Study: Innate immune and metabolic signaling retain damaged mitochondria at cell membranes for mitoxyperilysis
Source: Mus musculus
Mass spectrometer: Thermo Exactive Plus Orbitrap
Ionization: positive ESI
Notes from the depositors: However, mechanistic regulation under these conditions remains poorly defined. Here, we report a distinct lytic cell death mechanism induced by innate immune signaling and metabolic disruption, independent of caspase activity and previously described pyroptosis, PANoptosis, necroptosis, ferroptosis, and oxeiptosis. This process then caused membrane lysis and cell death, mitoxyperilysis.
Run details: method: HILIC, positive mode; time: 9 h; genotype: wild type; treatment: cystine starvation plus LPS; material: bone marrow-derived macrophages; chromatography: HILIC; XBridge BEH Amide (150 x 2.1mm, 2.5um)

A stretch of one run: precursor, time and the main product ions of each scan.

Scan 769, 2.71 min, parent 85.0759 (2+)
{85.0396, 100%} | {85.0760, 1%}

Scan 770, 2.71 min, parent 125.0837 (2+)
{82.0652, 3%} | {83.0603, 21%} | {84.0636, 20%} | {84.0807, 14%}
{125.0839, 100%}

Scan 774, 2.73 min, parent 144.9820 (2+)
{57.0701, 3%} | {62.9292, 15%} | {89.0596, 4%} | {103.9554, 4%}
{121.9661, 100%}

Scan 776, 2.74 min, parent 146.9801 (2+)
{64.9274, 15%} | {105.9536, 4%} | {123.9644, 100%}

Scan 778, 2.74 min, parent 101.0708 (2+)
{55.0545, 12%} | {56.0498, 3%} | {57.0701, 41%} | {58.0290, 5%}
{59.0606, 100%} | {60.0446, 13%} | {101.0708, 14%}

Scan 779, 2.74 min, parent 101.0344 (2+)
{53.0026, 3%} | {55.0545, 12%} | {56.0498, 4%} | {57.0701, 43%}
{58.0290, 6%} | {59.0606, 100%} | {60.0446, 13%} | {101.0345, 16%}

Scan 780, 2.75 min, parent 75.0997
{57.0450, 3%} | {58.0290, 4%} | {75.0998, 100%}

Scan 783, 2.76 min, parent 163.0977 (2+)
{54.0341, 100%} | {55.0545, 8%} | {57.0701, 24%} | {81.0447, 70%}
{89.0596, 18%} | {101.0960, 5%} | {122.0712, 61%} | {163.0977, 28%}

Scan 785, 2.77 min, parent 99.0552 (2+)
{54.0341, 3%} | {55.0374, 4%} | {56.0497, 4%} | {57.0450, 18%}
{57.0575, 5%} | {58.0290, 26%} | {58.0528, 8%} | {58.0653, 4%}
{59.0606, 4%} | {71.0491, 2%} | {71.0603, 4%} | {72.0444, 30%}
{81.0446, 1%} | {81.0698, 5%} | {82.0417, 3%} | {82.0480, 20%}
{84.0556, 2%} | {99.0552, 100%}

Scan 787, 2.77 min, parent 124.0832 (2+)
{82.0525, 1%} | {83.0239, 1%} | {83.0559, 2%} | {83.0603, 4%}
{124.0869, 100%}

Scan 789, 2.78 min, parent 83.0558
{55.0545, 25%} | {56.0134, 4%} | {56.0498, 100%}

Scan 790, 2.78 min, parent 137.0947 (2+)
{54.0341, 27%} | {55.0420, 94%} | {68.0369, 3%} | {68.0496, 3%}
{81.0698, 9%} | {95.0603, 11%} | {95.0855, 10%} | {96.0556, 11%}
{109.0634, 8%} | {110.0712, 4%} | {137.0948, 100%}

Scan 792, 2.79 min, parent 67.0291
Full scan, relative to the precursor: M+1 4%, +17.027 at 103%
{67.0292, 100%} | {67.0543, 1%}

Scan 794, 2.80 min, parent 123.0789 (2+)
{82.0525, 100%} | {123.0793, 5%}

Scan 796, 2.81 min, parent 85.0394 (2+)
{85.0396, 100%} | {85.0760, 1%}

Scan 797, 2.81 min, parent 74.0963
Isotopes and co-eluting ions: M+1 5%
{74.0600, 2%} | {74.0964, 100%}

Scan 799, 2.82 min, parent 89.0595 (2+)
{51.2597, 3%} | {52.3653, 3%} | {53.2558, 3%} | {54.2882, 3%}
{56.6686, 3%} | {58.0289, 5%} | {59.1290, 3%} | {59.6381, 3%}
{62.8288, 3%} | {70.2802, 3%} | {70.6888, 4%} | {71.0684, 4%}
{71.5841, 3%} | {72.0443, 16%} | {76.2810, 4%} | {78.4964, 3%}
{84.8795, 3%} | {89.0596, 100%} | {94.5835, 3%} | {94.9764, 4%}
{97.0714, 5%}

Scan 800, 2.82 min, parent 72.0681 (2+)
{54.0341, 13%} | {55.0419, 48%} | {57.0449, 2%} | {72.0682, 100%}

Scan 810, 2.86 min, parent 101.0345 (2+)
{55.0545, 11%} | {56.0498, 4%} | {57.0701, 34%} | {58.0290, 5%}
{59.0606, 100%} | {60.0446, 14%} | {84.0682, 3%} | {101.0345, 13%}

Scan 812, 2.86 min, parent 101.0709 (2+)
{53.0025, 3%} | {55.0545, 11%} | {56.0498, 4%} | {57.0701, 36%}
{58.0290, 5%} | {59.0606, 100%} | {60.0446, 11%} | {101.0709, 13%}

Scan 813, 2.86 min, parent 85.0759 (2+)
{85.0396, 100%} | {85.0759, 1%}

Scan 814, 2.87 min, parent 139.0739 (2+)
{55.0545, 7%} | {56.0497, 6%} | {57.0212, 16%} | {57.0449, 5%}
{58.0290, 9%} | {68.9972, 25%} | {69.0699, 6%} | {70.0651, 17%}
{79.0541, 5%} | {81.0698, 7%} | {84.0807, 6%} | {93.0698, 7%}
{94.0650, 5%} | {95.0855, 7%} | {96.0807, 29%} | {97.0651, 9%}
{97.0760, 58%} | {98.0474, 100%} | {98.0713, 8%} | {98.0964, 53%}
{110.0838, 8%} | {111.0076, 16%} | {111.0916, 55%} | {121.1011, 5%}
{122.0712, 5%} | {122.0964, 18%} | {124.0993, 5%} | {139.0746, 21%}

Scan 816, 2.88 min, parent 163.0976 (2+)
{54.0341, 100%} | {55.0545, 8%} | {57.0702, 16%} | {81.0447, 69%}
{89.0597, 13%} | {101.0961, 3%} | {107.0702, 3%} | {122.0712, 58%}
{136.0870, 4%} | {140.0820, 5%} | {163.0978, 26%}

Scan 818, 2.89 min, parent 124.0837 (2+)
{82.0525, 1%} | {83.0239, 1%} | {83.0560, 2%} | {83.0603, 5%}
{124.0869, 100%}

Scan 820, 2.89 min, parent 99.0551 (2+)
{54.0341, 1%} | {55.0374, 3%} | {56.0497, 4%} | {57.0450, 13%}
{57.0576, 7%} | {58.0290, 24%} | {58.0528, 10%} | {58.0654, 6%}
{59.0606, 3%} | {71.0492, 1%} | {71.0604, 5%} | {72.0444, 26%}
{81.0699, 1%} | {82.0480, 15%} | {84.0556, 2%} | {99.0552, 100%}

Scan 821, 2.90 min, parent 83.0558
{55.0545, 20%} | {56.0134, 3%} | {56.0498, 100%}

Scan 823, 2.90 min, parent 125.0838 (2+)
{69.0699, 4%} | {72.4893, 4%} | {83.0557, 5%} | {83.0603, 25%}
{84.0555, 4%} | {84.0637, 21%} | {84.0807, 7%} | {125.0839, 100%}

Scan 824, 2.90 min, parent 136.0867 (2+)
{54.0341, 60%} | {68.0495, 7%} | {83.0603, 2%} | {91.0541, 3%}
{95.0557, 2%} | {95.0603, 12%} | {96.0682, 6%} | {109.0759, 6%}
{136.0869, 100%}

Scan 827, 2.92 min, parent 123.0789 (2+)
{82.0525, 100%} | {123.0790, 5%}

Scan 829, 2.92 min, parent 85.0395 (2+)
{85.0396, 100%} | {85.0760, 1%}

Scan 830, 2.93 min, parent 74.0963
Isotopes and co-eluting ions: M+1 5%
{74.0600, 2%} | {74.0964, 100%}

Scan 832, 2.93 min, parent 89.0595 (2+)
{56.9373, 3%} | {57.8533, 4%} | {58.0290, 9%} | {63.4325, 4%}
{63.7900, 4%} | {71.0685, 4%} | {72.0444, 19%} | {89.0596, 100%}
{90.7782, 5%} | {101.1763, 4%} | {101.6944, 4%} | {109.6518, 4%}

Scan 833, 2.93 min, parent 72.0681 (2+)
{54.0342, 11%} | {55.0420, 43%} | {57.0450, 3%} | {72.0682, 100%}

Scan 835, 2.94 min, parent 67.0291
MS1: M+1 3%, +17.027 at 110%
{67.0292, 100%} | {67.0543, 1%}

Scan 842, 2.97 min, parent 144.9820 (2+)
{57.0702, 3%} | {62.9292, 14%} | {89.0596, 4%} | {103.9554, 4%}
{121.9661, 100%}

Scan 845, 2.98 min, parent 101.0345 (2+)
{55.0545, 9%} | {56.0498, 3%} | {57.0701, 29%} | {58.0290, 4%}
{59.0606, 100%} | {60.0446, 12%} | {101.0345, 13%}

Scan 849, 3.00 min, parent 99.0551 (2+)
{54.0341, 3%} | {55.0374, 3%} | {56.0497, 4%} | {57.0450, 18%}
{57.0575, 4%} | {58.0290, 27%} | {58.0528, 11%} | {58.0654, 5%}
{59.0605, 1%} | {71.0603, 4%} | {72.0444, 29%} | {79.0541, 1%}
{81.0445, 1%} | {81.0698, 5%} | {82.0480, 16%} | {84.0556, 3%}
{99.0552, 100%}

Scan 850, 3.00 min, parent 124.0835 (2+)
{57.0078, 1%} | {61.2721, 1%} | {64.5212, 1%} | {66.6852, 1%}
{74.5279, 1%} | {77.5089, 1%} | {83.0603, 3%} | {97.8172, 1%}
{106.6328, 1%} | {107.0977, 1%} | {124.0869, 100%}

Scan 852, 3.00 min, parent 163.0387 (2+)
{54.0341, 44%} | {55.0544, 4%} | {57.0701, 11%} | {81.0447, 33%}
{89.0596, 9%} | {91.0541, 3%} | {121.0283, 12%} | {122.0712, 28%}
{163.0388, 100%}

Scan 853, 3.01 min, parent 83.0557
{55.0545, 25%} | {56.0133, 3%} | {56.0498, 100%}
